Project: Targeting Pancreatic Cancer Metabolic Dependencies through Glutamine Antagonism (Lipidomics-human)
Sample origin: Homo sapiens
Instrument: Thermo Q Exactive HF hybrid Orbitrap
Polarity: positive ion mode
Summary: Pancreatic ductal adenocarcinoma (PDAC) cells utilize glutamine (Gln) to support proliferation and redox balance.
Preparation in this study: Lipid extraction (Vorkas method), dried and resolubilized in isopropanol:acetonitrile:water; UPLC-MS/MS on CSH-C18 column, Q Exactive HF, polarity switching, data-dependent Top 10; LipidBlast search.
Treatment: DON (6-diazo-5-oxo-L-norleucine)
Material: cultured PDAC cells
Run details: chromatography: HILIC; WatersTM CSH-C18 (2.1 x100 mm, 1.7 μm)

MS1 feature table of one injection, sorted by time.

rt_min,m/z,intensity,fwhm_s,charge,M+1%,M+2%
13.94,96.958,1.5e5,70,-,-,-
13.96,508.002,3.2e4,53,-,-,-
13.98,143.011,3.0e4,78,-,-,-
14.03,128.954,2.2e5,50,-,-,-
14.03,304.937,5.5e4,50,-,-,-
14.03,211.952,3.6e4,49,-,-,-
14.05,171.960,2.1e5,65,-,-,-
14.05,162.929,1.4e5,50,-,-,-
14.05,236.897,6.8e4,42,-,-,-
14.05,124.041,2.5e4,22,-,-,-
14.05,197.009,2.5e4,54,-,-,-
14.07,212.986,7.2e4,59,-,-,-
14.07,136.950,5.5e4,46,-,-,-
14.10,204.901,2.7e4,52,-,-,-
14.12,137.984,1.4e5,61,-,-,-
14.12,202.922,8.4e4,43,-,-,-
14.12,203.956,4.2e4,46,-,-,-
14.12,404.025,3.5e4,29,-,-,-
14.14,170.926,4.8e4,50,-,-,-
14.17,203.172,2.7e4,27,-,-,-
14.17,147.984,2.5e4,104,-,-,-
14.19,164.067,9.4e4,490,-,-,-
14.19,233.915,3.2e4,58,-,-,-
14.21,121.452,2.8e4,13,-,-,-
14.24,121.496,2.8e4,23,-,-,-
14.24,203.276,2.7e4,31,-,-,-
14.26,139.048,2.4e4,47,-,-,-
14.28,77.754,2.4e4,20,-,-,-
14.31,260.020,3.5e4,17,-,-,-
14.38,308.081,3.8e4,18,-,-,-
14.38,121.452,2.7e4,7,-,-,-
14.43,307.585,1.6e5,14,-,-,-
14.43,635.140,3.3e4,17,1,31,-
14.43,277.103,3.2e4,12,-,-,-
14.43,124.041,2.6e4,28,-,-,-
14.45,74.109,5.1e4,13,-,-,-
14.45,326.056,4.7e4,17,2,24,-
14.47,651.105,2.8e4,17,-,-,-
14.50,675.072,2.6e4,18,-,-,-
14.50,114.128,2.6e4,36,-,-,-
14.52,212.041,4.3e4,24,-,-,-
14.54,74.086,9.1e4,14,-,-,-
14.56,249.072,7.4e4,17,-,-,-
14.56,263.087,3.6e4,21,-,-,-
14.66,121.495,2.7e4,8,-,-,-
14.66,121.451,2.7e4,8,-,-,-
14.68,74.109,7.7e4,10,-,-,-
14.68,212.150,5.3e4,17,-,-,-
14.72,74.086,7.4e4,14,-,-,-
14.75,104.127,1.0e5,11,-,-,-
14.75,104.088,1.0e5,8,-,-,-
14.77,121.497,2.8e4,7,-,-,-
14.80,177.948,3.4e4,23,-,-,-
14.82,292.942,1.8e5,14,-,-,-
14.82,142.939,1.7e5,19,-,-,-
14.82,262.051,4.6e4,12,-,-,-
14.82,371.864,3.9e4,14,-,-,-
14.82,148.061,3.7e4,16,-,-,-
14.84,260.001,2.1e5,22,-,-,-
14.84,297.897,1.3e5,18,-,-,-
14.84,212.040,5.9e4,16,-,-,-
14.84,366.909,5.0e4,11,-,-,-
14.86,212.152,5.7e4,16,-,-,-
14.86,262.888,5.1e4,18,-,-,-
14.86,338.924,3.5e4,18,-,-,-
14.86,376.820,2.8e4,16,-,-,-
14.86,121.451,2.8e4,5,-,-,-
14.88,176.995,3.0e4,15,-,-,-
14.88,121.452,2.8e4,14,-,-,-
14.88,77.755,2.5e4,14,-,-,-
14.91,310.008,3.9e4,15,-,-,-
14.91,102.103,3.3e4,21,-,-,-
14.91,144.113,3.1e4,19,-,-,-
14.91,121.496,2.6e4,16,-,-,-
14.93,284.197,6.1e4,26,1,14,-
14.93,292.982,2.8e4,14,-,-,-
14.95,240.957,1.3e5,44,-,-,-
14.95,104.126,6.8e4,14,-,-,-
14.95,164.921,5.7e4,66,-,-,-
14.95,199.930,4.8e4,55,-,-,-
14.95,319.879,2.9e4,26,-,-,-
14.95,236.985,2.8e4,27,-,-,-
14.97,104.088,6.0e4,11,-,-,-
14.97,274.932,4.9e4,55,-,-,-
14.97,212.038,3.4e4,11,-,-,-
14.97,273.898,3.0e4,36,-,-,-
14.97,217.941,2.6e4,17,-,-,-
14.97,121.455,2.5e4,6,-,-,-
15.07,239.923,4.9e4,35,-,-,-
15.09,205.155,4.0e4,19,-,-,-
15.11,375.223,3.5e4,15,-,-,-
15.11,198.896,3.0e4,28,-,-,-
15.11,77.756,2.4e4,28,-,-,-
15.16,124.041,2.7e4,61,-,-,-
15.18,121.496,2.6e4,10,-,-,-
15.23,206.152,1.3e5,21,2,18,-
15.23,121.453,2.7e4,29,-,-,-
15.25,121.497,2.4e4,11,-,-,-
15.27,144.048,6.7e4,35,-,-,-
15.30,122.072,2.0e5,35,1,4,-
